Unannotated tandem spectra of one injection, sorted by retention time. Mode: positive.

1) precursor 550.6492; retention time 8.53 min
strong (>30%): 87.043 139.079 157.107 168.798 186.124 190.903 210.193 211.032 282.303 298.348 306.954 387.218 435.794 446.721 447.259 457.978 509.778 516.589 548.286
medium (5-30%): 115.965 188.916 231.087 289.066 298.262 467.262 468.259 487.293 487.711 535.389 535.626

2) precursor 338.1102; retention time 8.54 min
strong (>30%): 169.031 338.109
medium (5-30%): 132.986 133.061 181.083 221.976 228.117 239.220 251.112 272.127 278.176 298.275 298.304 303.307 336.137 336.308

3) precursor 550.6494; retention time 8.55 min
strong (>30%): 298.349
medium (5-30%): 90.979 104.008 135.122 149.135 157.117 158.961 159.143 175.123 182.897 184.891 186.126 190.903 206.919 216.920 273.191 282.277 284.299 284.862 298.276 311.081 346.788 383.182 417.242 429.681 437.196 463.277 494.362 507.786 510.937 547.320 547.401 547.477 548.368 548.974

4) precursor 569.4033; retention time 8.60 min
strong (>30%): 89.060 90.975 109.100 117.088 123.040 147.051 147.085 153.097 165.091 165.153 175.133 178.080 184.891 186.123 204.103 224.233 226.948 233.172 255.157 273.187 279.255 280.302 284.805 291.083 300.270 328.339 347.790 352.796 407.743 422.302 430.908 506.856 566.563 566.974 567.305 567.859

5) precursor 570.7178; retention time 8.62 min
strong (>30%): 570.716
medium (5-30%): 80.947 81.033 117.089 133.085 159.117 175.134 184.897 185.893 186.124 204.156 210.025 226.947 244.163 286.849 291.212 302.830 312.318 337.187 389.254 467.399 473.297 488.332 501.382 501.895 510.125 553.890 567.206 567.352 568.560

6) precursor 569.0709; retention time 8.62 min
strong (>30%): 81.030 209.135 215.129 215.154 226.952 233.883 265.082 282.284 301.166 310.310 311.069 342.772 402.322 465.701 521.851
medium (5-30%): 185.885 198.123 283.117 299.305 313.172 313.321 329.323 337.083 352.794 371.246 380.916 466.901 487.221 516.017 527.296 566.374 566.396

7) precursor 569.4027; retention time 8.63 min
strong (>30%): 117.093 151.150 157.111 158.961 167.968 186.124 411.152
medium (5-30%): 96.919 101.098 147.011 175.134 176.134 184.104 184.879 215.148 215.189 233.184 242.846 273.180 300.284 310.311 342.768 343.218 402.042 429.263 555.849

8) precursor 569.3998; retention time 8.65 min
strong (>30%): 80.951 81.031 90.975 101.073 153.005 165.091 184.884 186.123 215.145 226.944 273.171 286.818 287.226 302.228 328.348 352.791 362.920 373.263 399.016 495.306 498.381 545.359 566.258 566.410
medium (5-30%): 115.072 247.810 282.279 296.900 297.889 303.303 311.318 312.328 317.871 380.250 410.275

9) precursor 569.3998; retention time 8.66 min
strong (>30%): 81.032 117.090 174.207 184.889 190.902 215.152 234.092 267.177 273.179 344.766 371.236 495.572 496.842 513.351 532.855 566.562 566.607 566.937
medium (5-30%): 87.042 197.800 199.989 237.066 248.884 269.210 302.890 331.213 400.988 503.343 516.857 537.049 552.357

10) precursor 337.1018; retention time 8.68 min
strong (>30%): 337.104
medium (5-30%): 134.071 169.953 218.915 303.194 307.864 335.082
weak (<5%): 181.083 216.873 294.189 335.219

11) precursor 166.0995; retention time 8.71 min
strong (>30%): 124.086 166.098
medium (5-30%): 84.042 123.099 125.069 125.092 149.089
weak (<5%): 81.038 97.062 107.058 112.007

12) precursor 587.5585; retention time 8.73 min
strong (>30%): 587.551
medium (5-30%): 80.941 90.968 117.093 119.046 149.073 215.140 250.865 260.073 299.140 302.835 323.038 341.059 346.788 352.796 408.837 424.734 448.831 454.280 477.009 516.324 540.780 570.319 584.589 585.479 585.584 586.039
weak (<5%): 191.902 258.871 269.068 284.809 391.164 409.764 475.792 514.960 584.546

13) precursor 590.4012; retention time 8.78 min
strong (>30%): 587.549 588.551 590.402
medium (5-30%): 81.032 215.143
weak (<5%): 87.046 117.090 175.129 187.128 216.919 226.943 244.167 264.278 331.214 352.802 363.916 427.803 432.293 467.319 495.818 546.599 587.365 587.462 588.249 588.310 588.383

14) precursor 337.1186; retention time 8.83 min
strong (>30%): 115.961 169.034 169.101 181.154 280.950 324.124 335.128

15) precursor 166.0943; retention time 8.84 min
strong (>30%): 124.087
medium (5-30%): 81.038 82.942 83.060 125.083 150.069
weak (<5%): 149.088

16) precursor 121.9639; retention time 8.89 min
strong (>30%): 121.965
medium (5-30%): 83.064 105.067

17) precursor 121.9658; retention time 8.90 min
strong (>30%): 82.064 121.965
medium (5-30%): 78.929 80.900 120.080

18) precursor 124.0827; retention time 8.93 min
strong (>30%): 124.086
weak (<5%): 79.051 83.060 84.046

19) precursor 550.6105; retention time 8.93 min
strong (>30%): 184.887 298.346
medium (5-30%): 80.947 83.084 90.980 172.987 183.109 195.963 216.912 222.861 226.946 228.947 233.001 242.849 244.855 253.046 254.989 255.196 270.049 288.941 296.331 297.332 299.329 299.348 300.817 380.018 380.941 385.183 385.223 385.750 431.277 433.002 479.495 491.459 530.487 548.612

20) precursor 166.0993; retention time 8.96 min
strong (>30%): 124.087 166.097
medium (5-30%): 84.044 124.053
weak (<5%): 109.074 125.087 126.082 142.962 148.083 149.092 150.070 164.080

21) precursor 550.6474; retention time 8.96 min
strong (>30%): 184.887 233.033 298.345 304.719 384.734 386.191 547.487
medium (5-30%): 82.946 160.965 185.884 188.906 191.177 226.950 246.730 254.938 272.102 278.871 282.264 283.158 283.261 296.341 296.861 298.725 298.983 299.357 300.323 348.241 374.229 384.839 427.065 462.679 480.757 508.932 526.400 548.056 548.483

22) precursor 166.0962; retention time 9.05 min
strong (>30%): 124.087 166.095
medium (5-30%): 124.047 125.083 148.089
weak (<5%): 120.081 139.087 149.080 150.066

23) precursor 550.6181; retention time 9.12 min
strong (>30%): 298.341 299.353
medium (5-30%): 80.947 82.944 90.974 141.074 143.095 158.964 168.035 168.817 177.017 212.079 213.073 216.926 264.273 278.918 299.308 323.006 326.890 327.137 333.156 351.184 355.855 376.755 377.250 379.920 411.782 415.219 455.463 460.657 497.263 513.005 529.492 545.312 547.365

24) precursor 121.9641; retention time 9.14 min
strong (>30%): 121.967
medium (5-30%): 100.947

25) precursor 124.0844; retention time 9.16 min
strong (>30%): 124.087
weak (<5%): 83.060 84.045 84.063 116.970

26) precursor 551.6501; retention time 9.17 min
strong (>30%): 298.348
medium (5-30%): 80.951 87.979 104.012 132.991 172.124 172.983 184.888 186.123 191.082 203.182 216.923 218.920 223.134 234.816 234.928 263.024 268.996 269.230 282.099 296.270 302.834 314.200 323.157 330.920 352.789 354.991 403.220 414.150 417.241 507.936 545.553 548.443 549.359 549.500 549.619

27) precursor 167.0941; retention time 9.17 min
strong (>30%): 124.086
medium (5-30%): 80.948 84.034 84.045 120.083 125.027 125.069 125.090 139.042
weak (<5%): 151.080

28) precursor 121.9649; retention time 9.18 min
strong (>30%): 121.964 122.069 122.097

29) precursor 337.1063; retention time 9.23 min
strong (>30%): 337.104
medium (5-30%): 169.035
weak (<5%): 87.042 90.974 123.114 150.064 152.008 203.916 204.148 209.081 242.847 252.236 268.960 269.854 277.131 281.082 335.143

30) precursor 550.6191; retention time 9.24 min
strong (>30%): 298.350
medium (5-30%): 82.942 87.045 87.976 148.044 152.084 175.083 184.888 186.133 192.115 216.891 216.920 226.953 243.869 268.298 288.870 295.230 296.343 299.346 314.968 319.213 324.029 341.119 353.807 357.168 381.383 382.754 385.967 422.775 468.684 480.132 480.954 481.260 483.231 538.243 547.419

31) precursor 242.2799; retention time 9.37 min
strong (>30%): 242.284
medium (5-30%): 85.098 90.976 201.146 217.143 224.138
weak (<5%): 82.946 117.981 131.072 175.082 179.972 184.888

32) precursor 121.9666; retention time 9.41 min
strong (>30%): 121.965
medium (5-30%): 82.065

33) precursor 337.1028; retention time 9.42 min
strong (>30%): 337.104
medium (5-30%): 169.028
weak (<5%): 133.043 135.002 151.011 167.924 202.906 203.153 267.123 269.094 283.804 290.215 291.003 297.161 313.035 321.321 335.215

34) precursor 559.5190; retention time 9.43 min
strong (>30%): 90.976 559.520
medium (5-30%): 153.053 158.962 166.007 191.036 218.918 219.917 222.975 226.948 237.108 264.182 284.927 286.934 303.834 312.899 318.226 349.024 351.177 353.799 372.964 377.213 387.201 388.853 401.221 408.938 427.859 430.880 451.032 495.171 500.377 512.210 537.355 538.514 557.755 557.874

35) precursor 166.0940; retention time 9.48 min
strong (>30%): 124.087 166.097
medium (5-30%): 84.045 125.083 126.082
weak (<5%): 123.090 125.020 126.063 148.078 149.083 150.054

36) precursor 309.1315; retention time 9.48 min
strong (>30%): 309.132
medium (5-30%): 90.973 137.097 151.037 158.962 175.008 253.092 267.078
weak (<5%): 263.961 307.213

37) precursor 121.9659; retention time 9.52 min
strong (>30%): 121.966 122.072
medium (5-30%): 122.098

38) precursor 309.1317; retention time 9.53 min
strong (>30%): 309.130
medium (5-30%): 82.947 140.968 169.031 172.912 184.901 191.071 196.091 307.081 307.158 307.188
weak (<5%): 80.948 132.985 138.905 140.075 170.084 172.982 174.935 180.801 195.930 195.960 203.119 213.987 225.129 236.093 242.052 251.181 266.269 267.137 270.280

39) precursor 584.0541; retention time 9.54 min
strong (>30%): 582.368
medium (5-30%): 81.031 85.078 101.071 132.988 148.027 157.116 158.962 190.929 213.114 217.932 243.930 261.984 263.962 264.186 276.944 295.153 299.134 321.139 322.230 322.720 323.074 332.944 347.270 400.960 412.771 415.011 448.807 467.910 491.782 495.452 515.987 518.994 533.772 536.360 569.928

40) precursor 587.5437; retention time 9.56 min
strong (>30%): 587.550
medium (5-30%): 226.955 352.901 416.922 494.897 584.399 585.015 585.068
weak (<5%): 157.127 166.096 169.025 213.993 214.016 214.071 215.140 216.930 227.947 263.952 283.827 286.980 287.229 296.152 317.206 399.990 418.249 418.931 419.161 476.952 495.321 526.194 584.048 584.199 584.711 585.385 585.496 586.040

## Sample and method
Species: Homo sapiens
Mass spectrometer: impact
Preparation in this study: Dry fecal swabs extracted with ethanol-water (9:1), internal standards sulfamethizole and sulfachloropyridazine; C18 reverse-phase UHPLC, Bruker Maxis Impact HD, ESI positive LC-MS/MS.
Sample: extract: ethanol-water (9:1); material: feces; clinical group: healthy; time: day 2; method: C18 reverse phase, ESI positive, Maxis Impact HD
Project: Malawi Legume Study
